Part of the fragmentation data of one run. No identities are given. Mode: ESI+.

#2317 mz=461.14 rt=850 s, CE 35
242.0086 100
443.3575 4

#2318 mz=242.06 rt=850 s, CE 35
112.9053 15
123.9493 63
151.9822 40
170.0205 100
196.0861 6
224.1010 88
225.1694 20

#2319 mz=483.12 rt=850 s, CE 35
264.1180 100

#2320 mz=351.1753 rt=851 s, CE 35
133.1047 9
184.0963 4
220.0848 83
221.0464 100
253.8912 8
308.3438 11
315.2839 4
316.2177 7
334.3626 3
335.2988 5

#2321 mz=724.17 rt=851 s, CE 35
343.0912 14
344.2321 13
376.1594 5
502.1798 12
504.1240 8
505.2380 100
511.2557 16
543.3391 13
550.1440 6
557.9627 6
559.1273 14
575.3259 11
577.2625 7
592.3218 44
592.9444 5
608.3217 7
609.3469 7
611.1679 10
614.4128 13
626.6054 10
658.2023 18
659.0035 7
666.1689 39

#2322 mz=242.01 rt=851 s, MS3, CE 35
112.8672 3
124.0468 47
151.9609 9
170.0592 100
196.0954 6
224.0736 36

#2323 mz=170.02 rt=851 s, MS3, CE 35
151.9548 100

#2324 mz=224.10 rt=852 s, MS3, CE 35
103.1345 28
151.9272 100
179.9683 18
196.3391 66

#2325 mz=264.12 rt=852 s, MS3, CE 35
134.9845 100
174.0264 12
228.0593 29
246.0235 32

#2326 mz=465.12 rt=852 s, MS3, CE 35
336.3029 8
393.0679 100
437.4363 23
445.9673 14
447.1612 20

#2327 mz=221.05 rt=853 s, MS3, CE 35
107.6895 3
131.0735 26
185.2157 4
202.9705 100

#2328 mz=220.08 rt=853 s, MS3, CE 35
130.0441 23
173.9138 7
184.1164 42
202.0095 100

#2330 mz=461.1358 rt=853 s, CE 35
242.0176 100
443.2720 4

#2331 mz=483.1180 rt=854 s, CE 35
264.0572 100

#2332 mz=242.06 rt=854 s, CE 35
112.9422 9
123.9029 51
151.9656 42
169.9932 100
196.0434 16
224.0671 81
225.2211 15

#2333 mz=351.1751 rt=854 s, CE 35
128.9872 5
137.9342 3
147.0882 14
215.0934 3
220.0420 48
221.1205 100
226.0331 16
233.8387 4
235.0834 4
236.2375 43
247.8583 6
250.2025 4
252.2588 8
254.1915 16
255.2429 11
263.1429 11
279.2540 9
281.1447 6
293.9654 64
298.1964 10
302.3395 11
303.1258 6
307.8358 33
316.2246 8
334.1906 7
335.3047 26

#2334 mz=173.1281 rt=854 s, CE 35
94.9466 9
115.9173 12
127.0843 100
128.1503 9
132.0295 40
144.8430 72
154.9359 59

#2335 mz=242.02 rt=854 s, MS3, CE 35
112.9360 12
123.9790 38
152.0960 22
170.0594 100
195.8875 8
224.1145 82
225.0047 7

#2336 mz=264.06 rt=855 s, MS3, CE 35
134.9753 100
174.0190 8
228.0222 24
246.1451 42

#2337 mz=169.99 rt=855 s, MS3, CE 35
76.2541 5
151.9283 100

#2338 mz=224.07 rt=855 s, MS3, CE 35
152.1170 17
196.0683 100

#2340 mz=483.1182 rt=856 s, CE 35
264.0500 100

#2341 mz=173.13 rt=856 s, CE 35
84.0445 34
99.0509 20
116.0358 29
127.0422 68
130.1699 11
131.8858 30
155.1089 100

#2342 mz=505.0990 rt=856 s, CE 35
195.9941 5
286.0201 100
375.9121 41

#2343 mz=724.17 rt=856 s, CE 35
232.8272 8
304.2487 7
505.2210 100
559.0904 10
572.9534 14
593.3840 10
608.1447 29
665.9608 11

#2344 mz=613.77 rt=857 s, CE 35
373.3279 10
394.2393 45
423.3969 9
437.2567 12
442.2811 10
460.3442 27
461.3673 10
462.8875 21
463.9574 15
480.6875 21
482.2698 56
483.3647 51
484.1666 37
493.8334 10
495.1295 36
496.0985 15
497.1749 100
498.2161 49
501.3104 16
503.8981 12
518.2621 11
522.9389 11
547.8516 19
555.1474 98
567.2231 11
577.0046 30
595.1786 11
596.2164 13

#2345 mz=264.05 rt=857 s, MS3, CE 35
134.8979 100
173.9720 13
228.0015 23
246.0823 30

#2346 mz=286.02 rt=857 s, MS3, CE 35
196.0136 100
268.0161 60

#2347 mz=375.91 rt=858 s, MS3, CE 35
286.1674 100

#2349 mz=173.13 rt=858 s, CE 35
70.0419 16
86.0677 26
98.9116 34
102.0930 6
116.0837 40
116.9321 12
118.0581 3
127.0858 100
130.0012 14
131.9579 87
145.0490 16
155.1178 67
156.1373 37

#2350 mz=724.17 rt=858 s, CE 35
436.9952 6
477.2256 9
482.0466 3
504.1296 8
505.1484 100
558.1933 4
559.3891 6
570.2240 5
571.0909 6
573.0533 11
575.0842 4
591.4058 4
592.3031 22
593.2459 23
595.2104 4
605.3454 5
607.1403 8
608.2150 22
614.8226 9
628.4741 5
633.9329 5
650.5025 7
658.4584 8
660.4445 4
664.4061 3
666.1537 4
678.7789 9
705.8812 6

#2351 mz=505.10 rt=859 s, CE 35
195.9882 6
286.0284 100
375.9288 45
415.1703 3

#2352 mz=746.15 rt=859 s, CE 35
436.8539 4
504.3833 4
505.1174 6
527.3317 100
531.1357 4
595.0893 12
614.0690 17
617.2156 16
621.3254 4
628.2239 23
688.2938 19
693.1248 7
699.7795 13
701.3679 29
707.8923 12
709.3154 5
715.3069 9
728.1169 19

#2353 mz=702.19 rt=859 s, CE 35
404.3560 9
429.7760 8
456.0704 12
476.3293 7
482.4035 14
488.3749 14
499.2706 5
521.2945 9
536.1978 20
549.3383 44
556.0580 6
570.0778 8
571.1407 100
579.2036 23
586.4940 27
587.5920 13
604.4048 5
606.2290 13
617.0634 12
636.3569 30
641.7879 9
656.5083 20
657.3993 5
664.3093 16
665.9870 19
683.5388 4
684.7307 7
685.4378 9

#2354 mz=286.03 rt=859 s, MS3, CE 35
195.9586 100
267.9608 69

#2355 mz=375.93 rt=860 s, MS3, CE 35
286.0583 100

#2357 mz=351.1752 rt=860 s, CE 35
132.0513 4
202.0355 3
220.0341 100

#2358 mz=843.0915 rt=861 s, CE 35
319.2482 15
404.1479 6
549.1829 9
575.8142 16
581.0597 7
607.4128 22
610.3194 12
624.3610 9
641.5997 32
689.0625 28
692.1936 11
694.0818 25
711.7922 100
714.1043 14
725.1570 61
727.2316 16
728.1872 6
738.1446 21
761.2123 9
762.3471 11
775.0630 18
785.0189 21
813.3380 6
824.4236 30
825.1495 15

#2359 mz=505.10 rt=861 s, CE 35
195.9564 5
286.0634 100
375.9269 47

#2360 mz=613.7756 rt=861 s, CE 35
248.8584 5
344.1093 4
371.8127 5
394.1904 100
402.9527 24
439.3889 6
462.1299 18
463.2003 20
463.8791 6
482.2141 16
483.7217 23
494.8796 37
496.2365 28
497.2722 80
498.4438 10
555.1987 47
556.2509 53
564.9365 14
565.5569 20
575.2864 14
578.1120 46
596.4660 10

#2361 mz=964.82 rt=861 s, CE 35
308.2591 7
403.9693 11
565.6017 8
599.2111 24
712.1533 8
721.2389 12
731.3475 10
740.3835 15
752.3622 16
778.3314 9
783.1459 16
790.5488 11
813.1342 33
815.1020 23
833.1562 36
834.2201 21
835.1635 11
836.0043 33
837.8217 11
849.0587 35
874.2381 50
879.4807 14
898.5164 16
899.1955 29
905.9825 46
907.2454 9
923.6686 100
946.8208 18

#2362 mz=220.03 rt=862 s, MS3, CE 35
129.9889 18
173.8361 7
184.0040 34
201.9476 100

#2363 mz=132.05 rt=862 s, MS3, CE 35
85.9755 100

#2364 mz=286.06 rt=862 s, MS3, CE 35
195.9265 100
268.0540 67

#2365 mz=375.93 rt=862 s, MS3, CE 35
286.1249 100

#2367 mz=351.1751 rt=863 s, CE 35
132.0117 4
201.9225 3
220.0284 100

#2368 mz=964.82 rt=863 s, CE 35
359.0865 13
711.7824 13
712.8403 65
721.5480 17
773.1021 39
813.9555 23
814.5868 22
819.6111 20
830.6660 83
833.1129 80
874.5568 100
890.0978 23
917.8787 18

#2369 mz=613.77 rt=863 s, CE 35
345.1814 7
377.3011 9
381.2936 22
383.2225 23
390.2984 12
392.9390 12
394.1954 84
395.0909 22
427.1440 24
438.0215 38
439.2495 15
457.2009 20
459.1107 14
461.8512 9
466.4623 16
482.7148 70
483.4188 7
484.0775 33
496.1973 8
497.0439 100
498.0174 40
555.0700 76
556.0741 70
567.0104 12
577.3087 15
577.9445 12
596.4021 55
603.2187 19

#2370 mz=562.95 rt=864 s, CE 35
268.1360 15
340.2883 34
341.2316 25
342.1824 6
343.1054 25
358.2961 34
359.2718 28
391.3019 6
431.1766 49
431.9804 14
433.0778 15
445.2438 11
446.9482 18
461.2094 15
471.1308 9
472.3433 100
473.3040 32
489.2884 21
490.2267 60
491.3897 17
495.3036 14
502.2341 11
503.1968 9
504.2879 17
516.7054 12
543.4265 8
544.4717 37
545.2949 17

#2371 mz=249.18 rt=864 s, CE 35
100.8935 5
116.9386 3
117.9447 14
120.1093 3
132.1750 5
134.0443 8
151.9386 4
159.8810 10
172.9283 36
174.7879 9
177.0910 8
186.9534 6
191.0530 22
203.0849 11
212.9980 11
231.0429 100

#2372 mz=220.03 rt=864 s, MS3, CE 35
129.9688 17
173.8524 6
184.0390 30
201.9616 100

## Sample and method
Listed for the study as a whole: food metagenome, blank sample
MS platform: LTQ-FT (Thermo Fisher Scientific)
Sample: organism: food metagenome; food: Cheese (Parmesan)
Data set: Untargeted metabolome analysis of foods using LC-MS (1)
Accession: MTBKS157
